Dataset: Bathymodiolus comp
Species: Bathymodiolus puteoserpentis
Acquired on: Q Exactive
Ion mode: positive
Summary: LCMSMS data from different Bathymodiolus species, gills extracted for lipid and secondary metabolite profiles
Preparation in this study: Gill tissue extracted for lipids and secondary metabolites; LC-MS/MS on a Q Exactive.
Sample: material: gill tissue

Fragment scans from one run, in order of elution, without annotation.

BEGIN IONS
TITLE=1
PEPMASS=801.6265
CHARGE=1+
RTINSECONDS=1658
311.1895 100
104.1073 77
293.1786 24
329.1996 19
464.3495 9
312.1924 8
END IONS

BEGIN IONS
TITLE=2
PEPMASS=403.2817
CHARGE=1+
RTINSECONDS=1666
403.2813 100
86.0968 2
155.8920 2
229.9180 2
71.0864 2
END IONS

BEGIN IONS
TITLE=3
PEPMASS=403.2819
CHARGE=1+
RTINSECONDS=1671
403.2820 100
104.1074 4
57.0705 4
317.1473 3
359.1359 3
313.1974 2
331.2086 2
111.1169 2
314.3549 2
91.0069 2
115.9769 2
274.1188 2
184.0743 2
164.9563 2
102.9889 2
END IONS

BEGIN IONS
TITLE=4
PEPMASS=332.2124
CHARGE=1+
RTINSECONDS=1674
332.2126 100
270.2699 70
304.8647 34
98.9846 32
260.8748 31
269.2667 19
303.8678 12
286.8539 10
259.8777 9
268.2635 8
271.2730 7
319.2121 5
242.8645 4
97.1016 4
57.0707 3
285.8571 3
258.8775 3
69.0707 3
83.0860 3
176.9894 3
END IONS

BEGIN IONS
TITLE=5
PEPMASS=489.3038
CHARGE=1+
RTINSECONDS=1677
489.3001 100
317.1470 19
315.1299 12
335.1566 10
409.2304 8
319.1433 5
333.1407 4
369.1736 3
217.1947 3
235.2045 3
343.1386 3
318.1464 3
383.2135 1
336.8009 1
121.1009 1
253.0403 1
337.1501 1
95.0858 1
362.7790 1
336.1581 1
473.0636 1
111.1168 1
97.1010 1
334.8063 1
251.2009 1
57.0703 1
316.1329 1
341.1461 1
END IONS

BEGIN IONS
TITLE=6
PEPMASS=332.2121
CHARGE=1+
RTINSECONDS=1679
332.2124 100
270.2699 63
304.8647 34
260.8748 29
98.9846 28
269.2667 19
303.8674 12
259.8777 11
286.8539 11
268.2637 9
271.2731 5
242.8642 4
319.2120 4
258.8774 4
285.8570 4
57.0707 3
302.8667 3
97.1015 3
83.0863 3
END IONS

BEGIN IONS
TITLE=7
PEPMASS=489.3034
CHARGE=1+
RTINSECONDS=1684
489.3000 100
317.1469 17
315.1299 9
409.2286 9
335.1570 7
66.9735 5
319.1440 4
318.1477 4
333.1391 3
217.1939 3
337.1510 3
253.0410 2
104.1074 1
336.7996 1
235.2048 1
473.0681 1
327.1624 1
410.2271 1
277.2138 1
365.1974 1
383.2119 1
429.2817 1
402.9564 1
362.7789 1
321.1378 1
83.0854 1
475.0631 1
471.0618 1
END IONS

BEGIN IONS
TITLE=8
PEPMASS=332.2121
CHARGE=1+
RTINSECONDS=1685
332.2125 100
270.2699 64
304.8646 36
260.8748 32
98.9846 30
269.2669 19
303.8673 11
259.8776 10
286.8544 8
268.2633 7
271.2724 6
242.8644 6
319.2120 4
258.8780 3
57.0706 3
285.8560 3
176.9893 3
67.0737 3
END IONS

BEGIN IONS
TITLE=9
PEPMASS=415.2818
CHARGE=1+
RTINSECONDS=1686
415.2807 100
104.1072 2
91.0579 2
203.8088 2
END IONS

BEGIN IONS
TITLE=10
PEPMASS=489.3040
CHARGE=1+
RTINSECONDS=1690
489.2998 100
317.1468 19
315.1296 10
409.2284 9
319.1429 6
335.1581 6
66.9742 4
318.1459 3
235.2040 3
89.0601 2
66.9781 1
316.1324 1
473.0603 1
251.1992 1
333.1409 1
471.0667 1
365.2028 1
383.2103 1
217.1943 1
161.1321 1
104.1075 1
337.1514 1
336.1566 1
59.0496 1
410.2302 1
69.0704 1
336.8013 1
END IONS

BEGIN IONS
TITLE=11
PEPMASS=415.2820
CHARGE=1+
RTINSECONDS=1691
415.2793 100
317.1430 4
315.1355 3
369.1995 3
129.0523 3
331.2150 3
89.0598 3
57.0706 3
104.1070 3
59.0498 3
133.0854 2
69.0705 2
111.1172 2
123.0233 2
END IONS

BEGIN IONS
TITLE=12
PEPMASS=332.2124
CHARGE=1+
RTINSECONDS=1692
332.2125 100
270.2699 68
304.8648 38
260.8747 32
98.9846 29
269.2666 22
303.8672 14
259.8780 12
286.8538 10
268.2635 9
271.2727 7
242.8642 5
57.0706 5
258.8768 4
285.8570 4
319.2124 4
71.0863 3
176.9888 3
180.8639 3
67.0134 3
END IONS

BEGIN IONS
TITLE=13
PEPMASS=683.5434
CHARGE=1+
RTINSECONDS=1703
353.2665 100
352.9833 11
354.2720 10
321.1421 9
315.1302 9
317.1486 6
END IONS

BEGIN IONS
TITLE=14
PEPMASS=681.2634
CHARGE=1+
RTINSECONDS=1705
350.9871 100
353.2673 31
319.1435 26
67.0171 22
274.9793 19
67.0133 10
317.1451 8
348.9908 7
272.9815 7
315.1278 6
273.9887 5
59.0498 5
89.0603 5
626.8824 5
384.2236 4
133.0866 4
159.1359 4
END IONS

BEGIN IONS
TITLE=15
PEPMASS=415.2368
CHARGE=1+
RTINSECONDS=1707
313.2050 100
331.2155 88
295.1931 18
314.2082 10
332.2185 8
369.2343 5
END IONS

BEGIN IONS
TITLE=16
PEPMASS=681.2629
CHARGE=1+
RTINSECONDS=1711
350.9874 100
203.0077 34
353.2673 28
272.9823 26
317.1454 15
274.9786 14
315.1302 13
319.1429 11
86.0970 9
262.0806 9
59.0501 8
126.0106 7
659.5038 7
287.9911 7
173.9223 7
58.9226 7
76.0811 6
154.9307 6
END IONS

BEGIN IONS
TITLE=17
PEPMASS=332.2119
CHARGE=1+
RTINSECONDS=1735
332.2125 100
270.2699 61
304.8647 37
260.8748 33
98.9846 27
269.2669 16
303.8676 14
286.8542 11
259.8778 10
268.2634 8
271.2724 6
242.8640 4
285.8567 4
258.8771 4
57.0707 3
302.8653 3
71.0862 3
END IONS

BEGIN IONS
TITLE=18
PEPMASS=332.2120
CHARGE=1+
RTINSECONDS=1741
332.2124 100
270.2699 68
304.8645 36
260.8749 32
98.9846 29
269.2669 19
303.8670 13
286.8542 10
259.8773 10
268.2639 7
271.2727 6
242.8638 5
258.8769 4
285.8557 4
END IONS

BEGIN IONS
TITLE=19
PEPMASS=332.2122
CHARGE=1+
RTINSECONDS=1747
332.2125 100
270.2701 66
304.8647 40
260.8750 35
98.9846 30
269.2670 19
303.8675 13
259.8777 12
286.8546 11
268.2639 9
242.8641 6
271.2737 5
285.8568 4
258.8780 4
END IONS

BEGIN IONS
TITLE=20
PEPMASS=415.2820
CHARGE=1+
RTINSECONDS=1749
415.2812 100
387.2080 2
369.1994 2
129.0534 1
59.0498 1
190.9895 1
92.9849 1
175.2189 1
184.0717 1
55.0372 1
130.0263 1
57.0707 1
357.1066 1
69.0645 1
END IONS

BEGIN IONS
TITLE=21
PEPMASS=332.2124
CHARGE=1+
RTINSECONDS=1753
332.2124 100
270.2698 61
304.8646 38
260.8749 33
98.9846 26
269.2668 17
303.8675 11
259.8777 11
286.8541 11
268.2636 7
271.2727 5
242.8642 5
258.8772 4
285.8565 4
57.0706 3
END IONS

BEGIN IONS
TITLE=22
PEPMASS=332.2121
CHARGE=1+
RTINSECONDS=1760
332.2124 100
270.2699 61
304.8646 39
260.8748 34
98.9846 27
269.2668 18
303.8678 15
286.8542 11
259.8775 10
268.2632 7
271.2728 6
242.8642 5
285.8563 4
258.8777 3
57.0707 3
240.0996 3
180.8637 3
86.0968 3
302.8654 3
END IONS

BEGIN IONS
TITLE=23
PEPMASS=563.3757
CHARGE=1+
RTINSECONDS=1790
563.3769 100
184.0732 13
185.0776 1
483.2870 1
86.0970 1
END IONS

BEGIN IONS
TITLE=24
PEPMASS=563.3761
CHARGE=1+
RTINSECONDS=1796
563.3772 100
184.0734 13
67.0640 3
483.2832 1
185.0775 1
END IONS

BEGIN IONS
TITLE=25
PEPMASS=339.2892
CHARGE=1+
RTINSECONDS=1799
339.2879 100
311.1893 60
69.0706 49
83.0861 48
95.0860 48
81.0704 38
97.1016 35
135.1170 30
121.1014 30
109.1015 29
57.0707 28
265.2528 21
67.0550 21
293.1777 18
57.0343 17
71.0862 17
55.0550 16
111.1171 13
123.1169 13
142.9383 12
149.1326 12
247.2421 12
107.0859 12
329.1998 12
93.0703 11
270.8765 10
85.1018 10
97.0651 9
END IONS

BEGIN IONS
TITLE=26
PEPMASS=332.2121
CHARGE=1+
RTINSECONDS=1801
332.2125 100
270.2699 69
304.8647 42
260.8748 36
98.9846 31
269.2668 19
303.8678 15
286.8544 12
259.8779 12
268.2636 7
271.2728 7
242.8638 6
258.8771 4
285.8567 4
66.9213 3
302.8674 3
END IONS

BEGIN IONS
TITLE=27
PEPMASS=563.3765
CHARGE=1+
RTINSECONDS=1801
563.3768 100
184.0733 12
345.1756 2
59.0498 1
544.4645 1
483.2855 1
86.0968 1
END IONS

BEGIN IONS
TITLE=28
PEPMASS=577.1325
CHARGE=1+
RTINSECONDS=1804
345.1775 100
349.1726 96
347.1739 86
348.1768 42
519.1263 36
346.1808 30
497.2805 20
365.1844 19
184.0736 17
363.1882 15
501.1172 13
343.1617 8
518.1346 6
367.1848 6
435.3672 5
493.1099 5
350.1757 5
352.8339 4
97.1017 4
104.1076 4
505.3342 4
83.0863 4
END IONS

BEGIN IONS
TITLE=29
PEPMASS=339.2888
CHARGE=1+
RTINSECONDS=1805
339.2879 100
311.1889 52
95.0860 49
83.0861 46
69.0706 39
81.0704 37
135.1167 34
97.1016 33
57.0707 27
109.1015 27
121.1014 25
265.2522 20
67.0549 20
111.1171 17
71.0862 17
57.0343 15
55.0550 15
247.2421 14
293.1781 13
93.0705 12
329.2000 12
123.1170 11
149.1324 11
107.0859 10
97.0652 10
67.0779 9
85.1020 9
302.8665 8
END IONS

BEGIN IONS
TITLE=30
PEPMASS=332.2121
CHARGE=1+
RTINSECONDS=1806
332.2124 100
270.2699 61
304.8647 42
260.8749 35
98.9846 28
269.2667 17
303.8675 14
259.8778 13
286.8541 11
268.2635 7
271.2727 6
242.8638 5
285.8567 4
258.8777 4
302.8662 3
180.8639 3
176.9886 2
END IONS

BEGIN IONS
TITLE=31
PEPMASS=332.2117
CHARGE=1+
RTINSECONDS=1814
332.2125 100
270.2698 61
304.8646 42
260.8748 37
98.9846 26
269.2669 17
286.8539 13
303.8675 13
259.8777 12
271.2724 7
268.2631 7
242.8638 6
258.8778 5
285.8564 4
176.9891 3
302.8668 3
174.9396 3
END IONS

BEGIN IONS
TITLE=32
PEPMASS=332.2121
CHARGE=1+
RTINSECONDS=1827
332.2124 100
270.2698 62
304.8646 43
260.8748 38
98.9846 25
269.2668 16
303.8676 14
286.8541 13
259.8776 11
268.2635 7
271.2727 6
242.8642 5
285.8559 5
258.8773 4
302.8659 3
END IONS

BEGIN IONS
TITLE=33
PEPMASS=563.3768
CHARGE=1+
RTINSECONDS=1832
563.3772 100
184.0735 16
66.9215 3
185.0773 1
59.0499 1
86.0971 1
END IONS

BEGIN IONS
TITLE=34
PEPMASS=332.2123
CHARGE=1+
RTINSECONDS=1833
332.2126 100
270.2700 62
304.8647 45
260.8750 38
98.9846 29
269.2667 18
303.8675 16
286.8539 13
259.8774 12
268.2635 8
271.2726 6
242.8642 6
285.8569 5
258.8776 4
302.8672 3
91.0546 3
180.8642 3
57.0705 3
83.0861 3
END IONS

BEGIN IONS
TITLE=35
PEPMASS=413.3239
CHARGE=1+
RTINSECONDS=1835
413.3233 100
301.1408 8
189.0158 2
59.0500 2
171.0054 1
385.2104 1
302.1432 1
71.0861 1
367.1987 1
END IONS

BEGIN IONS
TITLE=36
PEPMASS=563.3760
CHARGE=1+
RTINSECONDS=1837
563.3771 100
184.0734 18
59.0498 2
185.0772 1
END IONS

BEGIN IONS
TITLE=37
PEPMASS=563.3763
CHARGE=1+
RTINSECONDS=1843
563.3770 100
184.0733 14
66.9653 2
86.0971 1
59.0499 1
66.9692 1
END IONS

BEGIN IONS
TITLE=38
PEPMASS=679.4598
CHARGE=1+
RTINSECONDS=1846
679.4610 100
89.0602 2
133.0858 2
90.9771 1
245.0016 1
512.4701 1
104.1074 1
152.0111 1
133.0330 1
139.8634 1
54.0741 1
52.0350 1
END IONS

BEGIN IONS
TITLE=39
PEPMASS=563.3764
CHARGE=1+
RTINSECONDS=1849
563.3771 100
184.0733 10
67.2451 3
END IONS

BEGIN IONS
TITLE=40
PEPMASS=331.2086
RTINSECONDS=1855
331.2090 100
269.2668 98
98.9846 30
302.8669 20
258.8772 19
270.2699 16
268.2634 14
284.8565 5
END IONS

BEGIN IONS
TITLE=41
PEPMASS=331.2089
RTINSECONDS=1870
331.2090 100
269.2667 97
98.9846 27
302.8668 20
258.8773 16
270.2700 15
268.2635 14
284.8562 6
END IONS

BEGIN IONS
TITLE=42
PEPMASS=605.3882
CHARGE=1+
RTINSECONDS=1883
605.3884 100
104.1072 26
525.3093 3
478.3612 2
581.8192 2
149.9796 1
68.0239 1
59.0497 1
END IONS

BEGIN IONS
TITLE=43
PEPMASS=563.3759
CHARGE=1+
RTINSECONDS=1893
563.3774 100
184.0733 10
104.1075 5
59.0499 1
89.0605 1
END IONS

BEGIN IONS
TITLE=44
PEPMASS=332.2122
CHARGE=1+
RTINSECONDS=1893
332.2125 100
270.2700 63
304.8646 42
260.8748 36
98.9846 27
269.2669 18
303.8674 14
286.8541 14
259.8781 11
268.2632 8
271.2730 7
242.8640 6
258.8771 4
285.8576 3
302.8661 3
180.8639 3
END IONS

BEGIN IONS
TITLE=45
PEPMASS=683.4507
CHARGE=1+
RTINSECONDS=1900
301.1411 100
405.2976 5
302.1440 4
END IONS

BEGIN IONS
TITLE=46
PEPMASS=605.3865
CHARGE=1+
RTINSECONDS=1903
605.3896 100
375.1884 61
373.1901 40
104.1076 16
374.1906 15
376.1919 7
547.1359 7
371.1875 4
377.1920 3
90.9767 2
END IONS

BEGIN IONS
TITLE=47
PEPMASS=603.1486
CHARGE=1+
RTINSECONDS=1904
371.1926 100
373.1895 85
375.1886 81
372.1973 31
374.1927 30
545.1428 17
376.1907 11
104.1072 10
END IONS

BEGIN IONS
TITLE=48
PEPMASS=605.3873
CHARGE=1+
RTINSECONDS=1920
605.3875 100
104.1071 8
373.1859 4
375.1859 3
338.3459 2
90.9772 2
525.3103 2
57.9441 2
539.4159 2
439.0179 2
END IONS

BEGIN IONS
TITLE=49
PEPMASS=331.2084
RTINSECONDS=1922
331.2089 100
269.2668 97
98.9846 26
302.8670 23
258.8772 20
268.2635 15
270.2701 15
284.8563 6
END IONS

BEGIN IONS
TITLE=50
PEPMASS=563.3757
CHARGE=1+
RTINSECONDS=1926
563.3772 100
184.0735 11
104.1072 6
86.0970 2
END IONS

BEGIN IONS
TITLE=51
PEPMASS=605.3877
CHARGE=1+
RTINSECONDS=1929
605.3877 100
104.1071 10
375.1876 8
373.1879 4
357.1754 2
90.9771 2
90.9185 2
396.9777 2
554.5459 2
END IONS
